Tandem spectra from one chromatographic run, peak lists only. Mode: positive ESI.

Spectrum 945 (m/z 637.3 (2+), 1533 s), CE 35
strong (>30%): 619.6 628.4
medium (5-30%): 618.6 620.4 629.0 835.6 948.6 1031.6 1049.6 1136.6

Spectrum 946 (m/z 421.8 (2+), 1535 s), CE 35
strong (>30%): 412.8
medium (5-30%): 385.2 403.0 404.0 472.3 672.6
weak (<5%): 210.1 327.9 405.0 571.4

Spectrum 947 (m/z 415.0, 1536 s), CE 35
strong (>30%): 326.9
medium (5-30%): 344.9 397.0 399.1
weak (<5%): 396.1

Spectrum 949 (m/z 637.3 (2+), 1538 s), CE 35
strong (>30%): 619.3 620.0 628.4 629.0
medium (5-30%): 225.1 835.5 1031.9 1049.6 1050.6 1136.7

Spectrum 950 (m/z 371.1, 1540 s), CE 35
strong (>30%): 355.0
medium (5-30%): 352.9
weak (<5%): 129.0 147.0 259.1 282.1 283.1 329.9 354.0

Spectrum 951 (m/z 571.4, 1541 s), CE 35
strong (>30%): 255.2 553.4
medium (5-30%): 212.1 272.2 368.3 541.4 552.8 554.5 561.3 562.8

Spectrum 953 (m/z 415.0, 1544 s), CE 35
strong (>30%): 327.0
medium (5-30%): 344.7 397.1
weak (<5%): 396.3 398.0 399.1

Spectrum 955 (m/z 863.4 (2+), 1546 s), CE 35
strong (>30%): 735.6 836.4 845.6 937.4 1066.5 1137.6 1224.5
medium (5-30%): 742.4 1206.7 1235.6

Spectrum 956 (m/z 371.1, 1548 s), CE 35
strong (>30%): 355.0
medium (5-30%): 353.0
weak (<5%): 129.0 146.9 258.8 281.0 282.2 283.0

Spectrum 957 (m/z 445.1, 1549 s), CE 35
strong (>30%): 428.9
medium (5-30%): 341.1 426.9
weak (<5%): 350.9 358.4 400.2 422.8 435.7 444.9

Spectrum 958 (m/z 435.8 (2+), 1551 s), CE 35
strong (>30%): 416.9 743.5 744.5
medium (5-30%): 321.1 322.9 399.1 418.0 426.6 672.4 673.3

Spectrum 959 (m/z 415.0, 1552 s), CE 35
strong (>30%): 327.0
medium (5-30%): 344.8 397.0
weak (<5%): 396.3 399.0

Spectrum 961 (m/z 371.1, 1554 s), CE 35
strong (>30%): 355.1
medium (5-30%): 352.9
weak (<5%): 258.8 281.1 282.1 283.3 324.7 330.1 353.9

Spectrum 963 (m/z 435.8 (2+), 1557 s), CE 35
strong (>30%): 416.9 743.6
medium (5-30%): 320.9 322.5 323.2 418.1 426.6 472.2 672.5 744.6

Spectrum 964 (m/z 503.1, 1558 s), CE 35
strong (>30%): 281.1 415.1
medium (5-30%): 221.2 298.5 341.0 484.4 485.1 493.3
weak (<5%): 327.1 466.9

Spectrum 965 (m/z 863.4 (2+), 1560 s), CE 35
strong (>30%): 735.3 789.3 836.4 841.8 845.4 846.1 937.4 1066.4 1137.5 1224.7

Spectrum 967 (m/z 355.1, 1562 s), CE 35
strong (>30%): 267.0
medium (5-30%): 284.9
weak (<5%): 336.9 339.1

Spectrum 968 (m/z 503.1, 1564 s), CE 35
strong (>30%): 281.1
medium (5-30%): 221.1 298.6 341.1 415.0 484.4 485.0 486.0
weak (<5%): 449.2 466.9

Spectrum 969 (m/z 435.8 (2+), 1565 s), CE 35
strong (>30%): 417.0 743.5
medium (5-30%): 320.8 323.1 340.9 395.0 418.0 426.8 672.6 744.6

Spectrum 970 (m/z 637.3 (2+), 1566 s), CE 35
strong (>30%): 619.1 620.0 628.6
medium (5-30%): 551.2 583.2 618.2 626.0 627.8 835.5 1049.5

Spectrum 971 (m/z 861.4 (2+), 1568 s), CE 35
strong (>30%): 717.5 742.7 830.6 836.5 844.6 845.7 937.3 1066.6 1224.7 1579.6

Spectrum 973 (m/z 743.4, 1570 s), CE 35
strong (>30%): 699.5 725.4
medium (5-30%): 255.1 272.2 320.2 337.1 436.2 454.2 472.2 726.5

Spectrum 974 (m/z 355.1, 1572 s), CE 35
strong (>30%): 267.0
medium (5-30%): 284.9 339.0
weak (<5%): 337.0

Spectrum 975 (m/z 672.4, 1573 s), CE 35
strong (>30%): 255.0 628.4 654.5
medium (5-30%): 270.2 272.2 383.0 455.3 626.3 637.2 655.6

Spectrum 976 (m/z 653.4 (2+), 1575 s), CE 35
strong (>30%): 251.2 594.9 635.1 644.2 712.7 956.6 1055.7 1056.7
medium (5-30%): 634.3 841.7

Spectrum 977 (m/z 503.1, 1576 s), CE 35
strong (>30%): 281.0
medium (5-30%): 221.1 341.1 415.1 484.4 485.1
weak (<5%): 265.1 297.5 466.8 486.2

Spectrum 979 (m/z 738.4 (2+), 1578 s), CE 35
strong (>30%): 376.3 489.3 588.5 721.1 830.6 958.6 987.5 1086.6 1100.5 1228.6

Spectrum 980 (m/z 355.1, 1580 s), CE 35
strong (>30%): 267.1
medium (5-30%): 284.8
weak (<5%): 266.4 337.0 339.0

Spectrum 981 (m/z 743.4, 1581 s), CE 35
strong (>30%): 699.5 725.5
medium (5-30%): 255.2 272.2 320.2 337.1 436.1 454.3 713.5 726.5

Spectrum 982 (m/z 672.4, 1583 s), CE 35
strong (>30%): 255.1 628.4
medium (5-30%): 270.2 272.2 368.2 610.4 637.4 653.7 654.4 655.4

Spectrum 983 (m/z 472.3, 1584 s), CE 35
strong (>30%): 255.0 272.2
medium (5-30%): 140.1 158.1 175.1 212.0 442.3 453.7 454.5 455.5

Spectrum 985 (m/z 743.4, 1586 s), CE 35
strong (>30%): 699.5 725.5
medium (5-30%): 255.2 272.1 320.2 337.1 436.2 454.2 713.6 726.6

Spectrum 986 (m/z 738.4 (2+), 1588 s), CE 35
strong (>30%): 376.2 489.2 588.4 608.3 716.1 830.6 970.5 1086.7 1100.8 1228.7

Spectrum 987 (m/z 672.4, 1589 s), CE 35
strong (>30%): 255.3 628.4 654.5
medium (5-30%): 270.0 272.2 636.1 642.3 653.8 655.4 662.9

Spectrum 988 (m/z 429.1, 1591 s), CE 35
strong (>30%): 341.0
medium (5-30%): 319.0 358.8 411.1 420.0
weak (<5%): 358.1 410.3

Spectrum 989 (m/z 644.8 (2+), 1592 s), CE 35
strong (>30%): 304.2 375.3 474.4 602.5 626.1 627.2 628.4 715.4 802.7 896.4

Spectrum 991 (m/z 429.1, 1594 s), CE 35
strong (>30%): 341.0
medium (5-30%): 358.6 410.9
weak (<5%): 318.9 357.7 410.1 419.7 420.4

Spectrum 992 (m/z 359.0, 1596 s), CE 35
strong (>30%): 340.9
medium (5-30%): 268.0 269.0 270.0 271.1 327.0 342.0
weak (<5%): 187.2 343.0 358.7

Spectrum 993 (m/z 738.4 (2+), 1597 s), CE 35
strong (>30%): 489.4 588.4 719.9 721.0 830.5 958.6 987.5 1086.7 1100.5 1228.5

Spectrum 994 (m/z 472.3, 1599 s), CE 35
strong (>30%): 255.1 272.2
medium (5-30%): 157.9 175.1 212.1 254.4 436.0 442.3 453.7 454.6

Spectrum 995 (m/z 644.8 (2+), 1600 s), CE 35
strong (>30%): 375.3 474.4 602.4 626.2 627.2 628.4 802.6 896.5
medium (5-30%): 304.3 1046.6

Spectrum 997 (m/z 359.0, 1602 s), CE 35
strong (>30%): 341.0
medium (5-30%): 187.2 268.0 269.0 270.0 271.2 327.0 342.1
weak (<5%): 175.1 315.2

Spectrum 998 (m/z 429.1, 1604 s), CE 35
strong (>30%): 341.0
medium (5-30%): 358.7 410.9 420.1
weak (<5%): 318.8 357.8

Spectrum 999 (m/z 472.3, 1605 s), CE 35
strong (>30%): 255.3 272.2 454.3
medium (5-30%): 157.9 175.2 212.2 254.4 442.3 453.6 455.2

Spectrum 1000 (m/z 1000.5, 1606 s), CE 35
strong (>30%): 547.5 646.0 724.5 755.5 826.3 836.2 854.3 982.6
medium (5-30%): 710.4 981.5

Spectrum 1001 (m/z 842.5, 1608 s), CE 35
strong (>30%): 436.1 535.2 553.3 798.6 812.5 823.8 824.6
medium (5-30%): 254.9 472.5 825.7

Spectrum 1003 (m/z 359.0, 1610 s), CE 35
strong (>30%): 341.1
medium (5-30%): 175.1 269.0 270.0 270.9 288.1 315.1 327.0 340.4 358.9

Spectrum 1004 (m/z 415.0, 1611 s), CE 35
strong (>30%): 327.0
medium (5-30%): 344.9 396.9 399.1
weak (<5%): 373.8

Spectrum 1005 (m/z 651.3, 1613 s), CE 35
strong (>30%): 293.1 359.4 580.8 616.4 633.4 634.3 641.8
medium (5-30%): 358.7 615.4 632.5

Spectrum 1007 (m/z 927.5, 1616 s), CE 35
strong (>30%): 359.3 909.4 910.4
medium (5-30%): 493.4 569.3 579.5 874.4 892.5 904.7 912.1

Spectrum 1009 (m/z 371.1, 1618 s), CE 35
strong (>30%): 355.1
medium (5-30%): 353.0
weak (<5%): 129.0 147.0 259.1 282.0 283.1 329.9 352.4 370.8

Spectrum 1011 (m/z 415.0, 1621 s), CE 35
strong (>30%): 326.9
medium (5-30%): 344.9 397.0
weak (<5%): 344.3 368.9 396.1 399.1

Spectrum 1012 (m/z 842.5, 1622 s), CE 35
strong (>30%): 436.2 798.6 824.5
medium (5-30%): 255.2 272.2 353.3 454.4 535.1 553.5 825.5

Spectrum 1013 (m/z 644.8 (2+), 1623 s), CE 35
strong (>30%): 375.3 474.3 602.4 626.5 627.4 628.5 635.3
medium (5-30%): 715.6 802.5 896.3

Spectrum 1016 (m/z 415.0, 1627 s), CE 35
strong (>30%): 327.0
medium (5-30%): 344.9 397.0
weak (<5%): 344.1 396.0 399.0

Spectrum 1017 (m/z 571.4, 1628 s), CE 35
strong (>30%): 255.1 552.9 553.7
medium (5-30%): 212.1 272.2 385.4 457.0 534.9 554.6 562.4

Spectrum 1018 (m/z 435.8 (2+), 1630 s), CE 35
strong (>30%): 417.0 417.9 426.7 743.5 744.6
medium (5-30%): 321.1 322.9 389.0 419.1 672.5

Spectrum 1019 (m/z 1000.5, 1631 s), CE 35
strong (>30%): 437.9 580.3 710.5 724.5 836.5 854.0 932.1 981.8 982.5 983.2

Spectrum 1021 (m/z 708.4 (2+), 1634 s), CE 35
strong (>30%): 558.9
medium (5-30%): 559.5 615.4 690.1 1116.6
weak (<5%): 477.2 549.7 691.3 817.6 1117.6

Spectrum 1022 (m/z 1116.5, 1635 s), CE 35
strong (>30%): 817.7 1098.7
medium (5-30%): 406.2 477.5 817.1 932.6 952.6 970.4 1019.8 1080.5

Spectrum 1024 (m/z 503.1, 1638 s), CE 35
strong (>30%): 281.1
medium (5-30%): 221.2 298.5 341.1 414.9 484.3 485.1 493.3
weak (<5%): 265.1 466.7

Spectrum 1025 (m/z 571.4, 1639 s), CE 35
strong (>30%): 255.2 552.8 553.5 562.7
medium (5-30%): 212.2 272.3 525.1 541.4 551.2 554.4

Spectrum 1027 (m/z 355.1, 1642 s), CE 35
strong (>30%): 267.0
medium (5-30%): 284.9
weak (<5%): 336.8 339.1

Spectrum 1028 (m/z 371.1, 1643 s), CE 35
strong (>30%): 355.1
medium (5-30%): 352.9
weak (<5%): 129.0 147.1 259.1 281.1 282.0 282.9 330.0

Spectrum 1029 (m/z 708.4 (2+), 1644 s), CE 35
strong (>30%): 558.9
medium (5-30%): 615.4 690.1 1116.6
weak (<5%): 300.2 477.4 559.5 675.5 691.1 817.5

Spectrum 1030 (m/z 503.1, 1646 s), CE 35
strong (>30%): 281.1
medium (5-30%): 221.0 341.0 415.0 467.0 484.8 485.4
weak (<5%): 298.7 327.0 493.2

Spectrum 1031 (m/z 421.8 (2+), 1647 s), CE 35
strong (>30%): 402.9 404.0 412.7
medium (5-30%): 327.5 405.0 413.4 472.5 672.6
weak (<5%): 402.2 571.5

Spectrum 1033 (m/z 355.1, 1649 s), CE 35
strong (>30%): 267.0
medium (5-30%): 285.0
weak (<5%): 337.0 339.1

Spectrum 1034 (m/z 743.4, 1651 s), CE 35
strong (>30%): 699.4 725.5
medium (5-30%): 255.1 272.3 320.1 337.3 436.2 454.3 724.7 726.4

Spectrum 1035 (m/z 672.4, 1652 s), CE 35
strong (>30%): 255.1 628.6 654.6
medium (5-30%): 272.3 611.5 642.0 653.8 655.6 660.6 662.9

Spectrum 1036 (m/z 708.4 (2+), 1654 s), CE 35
strong (>30%): 558.9 1116.5
medium (5-30%): 615.5 690.3 691.0
weak (<5%): 300.1 477.3 497.2 559.8 699.1

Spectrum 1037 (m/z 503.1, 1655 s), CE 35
strong (>30%): 281.1
medium (5-30%): 221.1 298.8 341.1 415.1 485.1
weak (<5%): 265.2 297.9 466.9 494.9

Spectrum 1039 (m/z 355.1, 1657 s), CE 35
strong (>30%): 267.0
medium (5-30%): 285.0
weak (<5%): 284.3 336.9 339.1

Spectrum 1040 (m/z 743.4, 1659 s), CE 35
strong (>30%): 699.6 725.4
medium (5-30%): 255.2 272.2 320.2 337.0 436.1 664.3 713.6 726.6

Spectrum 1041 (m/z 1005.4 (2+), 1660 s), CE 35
strong (>30%): 620.4 751.4 880.3 987.8 1566.7
medium (5-30%): 979.1 991.6 1121.6 1372.7 1479.7

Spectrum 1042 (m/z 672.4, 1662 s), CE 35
strong (>30%): 255.2 628.6 654.4
medium (5-30%): 212.0 272.2 619.5 628.0 637.3 655.5 660.8

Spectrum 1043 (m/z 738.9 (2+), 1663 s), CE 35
strong (>30%): 489.4 625.4 675.4 716.5 720.6 721.4 730.6 830.6 888.5 1035.6

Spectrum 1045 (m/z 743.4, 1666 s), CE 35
strong (>30%): 699.6 725.5
medium (5-30%): 255.2 272.2 320.2 337.0 436.1 454.2 713.6 726.5

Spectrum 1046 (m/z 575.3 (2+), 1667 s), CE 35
strong (>30%): 937.5
medium (5-30%): 456.2 469.3 494.4 555.2 557.1 595.3 694.5 823.6 938.6

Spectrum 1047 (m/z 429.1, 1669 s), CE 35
strong (>30%): 341.1
medium (5-30%): 358.1 358.9 411.0
weak (<5%): 318.9 410.3 419.8

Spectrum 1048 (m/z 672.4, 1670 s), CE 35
strong (>30%): 255.2 628.5 654.6
medium (5-30%): 272.2 637.1 639.7 642.4 653.9 655.5 663.5

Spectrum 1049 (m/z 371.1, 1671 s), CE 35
strong (>30%): 355.0
medium (5-30%): 352.9
weak (<5%): 129.0 147.0 258.9 282.2 283.1

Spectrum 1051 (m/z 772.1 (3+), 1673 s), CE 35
strong (>30%): 508.0 642.0 651.0 1014.6 1300.6
medium (5-30%): 601.3 632.9 1015.7 1084.8 1301.7

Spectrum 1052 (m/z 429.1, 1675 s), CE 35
strong (>30%): 341.1
medium (5-30%): 358.5 410.8
weak (<5%): 319.0 420.0

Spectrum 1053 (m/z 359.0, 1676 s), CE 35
strong (>30%): 341.0
medium (5-30%): 268.0 269.1 270.0 271.1 327.1 342.1
weak (<5%): 175.1 314.8 358.7

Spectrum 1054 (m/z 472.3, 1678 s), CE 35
strong (>30%): 175.1 255.2 272.2 454.1
medium (5-30%): 212.2 431.0 436.2 442.4 450.6 455.2

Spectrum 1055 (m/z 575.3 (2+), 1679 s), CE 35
strong (>30%): 557.0 595.5 937.8
medium (5-30%): 460.8 555.1 556.1 558.1 694.4 937.1 1003.6

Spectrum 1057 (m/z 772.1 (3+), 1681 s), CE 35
strong (>30%): 507.8 601.4 641.8 651.0 1014.7 1015.7 1300.7
medium (5-30%): 508.5 633.0 1301.7

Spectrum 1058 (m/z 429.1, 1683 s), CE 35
strong (>30%): 341.0
medium (5-30%): 318.9 358.6 411.0
weak (<5%): 419.7

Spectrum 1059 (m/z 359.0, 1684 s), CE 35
strong (>30%): 341.0
medium (5-30%): 269.0 270.0 271.0 322.9 327.0 342.1
weak (<5%): 268.1 287.0 287.9

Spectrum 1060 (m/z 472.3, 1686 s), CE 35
strong (>30%): 255.2 272.3 454.0
medium (5-30%): 175.2 212.3 254.5 409.1 436.1 442.4 455.1

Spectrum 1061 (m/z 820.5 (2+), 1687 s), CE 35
strong (>30%): 706.9 707.5 900.6 1088.6 1187.8
medium (5-30%): 689.1 698.3 788.7 1001.7 1089.8

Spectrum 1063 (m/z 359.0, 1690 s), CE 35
strong (>30%): 341.0
medium (5-30%): 268.1 269.0 269.9 270.9 312.9 327.1 340.4 342.1 358.8

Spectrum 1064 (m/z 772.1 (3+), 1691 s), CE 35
strong (>30%): 507.9 642.0 651.0 1014.7 1015.8 1300.7
medium (5-30%): 508.5 601.3 1201.7 1301.8

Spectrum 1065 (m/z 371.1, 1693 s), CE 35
strong (>30%): 355.2
medium (5-30%): 352.9 354.5
weak (<5%): 128.9 147.0 259.1 282.0 283.0 342.9

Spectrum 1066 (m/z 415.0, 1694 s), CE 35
strong (>30%): 327.0
medium (5-30%): 344.8 397.1
weak (<5%): 396.3 398.4 399.2 405.7

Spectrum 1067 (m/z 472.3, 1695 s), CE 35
strong (>30%): 255.1 272.3 454.0 455.1
medium (5-30%): 158.1 175.1 212.1 254.1 436.1 442.4

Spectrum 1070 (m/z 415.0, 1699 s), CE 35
strong (>30%): 327.0
medium (5-30%): 344.7 396.3 397.0
weak (<5%): 300.9 385.0 397.9 399.1

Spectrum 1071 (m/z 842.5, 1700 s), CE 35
strong (>30%): 436.3 798.7 823.9 824.6 825.6
medium (5-30%): 454.4 535.2 812.3 820.9 822.7

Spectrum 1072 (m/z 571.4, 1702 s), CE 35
strong (>30%): 255.1 553.3
medium (5-30%): 511.7 524.3 525.0 527.5 535.5 551.4 554.4 562.7

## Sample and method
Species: Homo sapiens
Mass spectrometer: Thermo LTQ XL
Study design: In-gel proteomic characterization of pooled exercise-induced sweat to deepen coverage of the sweat protein content. Pooled sweat was separated on two SDS-PAGE gels with different loading (peptide-based vs protein-based), and gel slices were analysed.
Sample: fraction: gel slice B; material: sweat; treatment: exercise on treadmill; method: gel loaded with 2ug_Protein; chromatography: Reversed phase; Easy-Spray PepMap 50µm x 150µm, 100Å, 2µm
Title: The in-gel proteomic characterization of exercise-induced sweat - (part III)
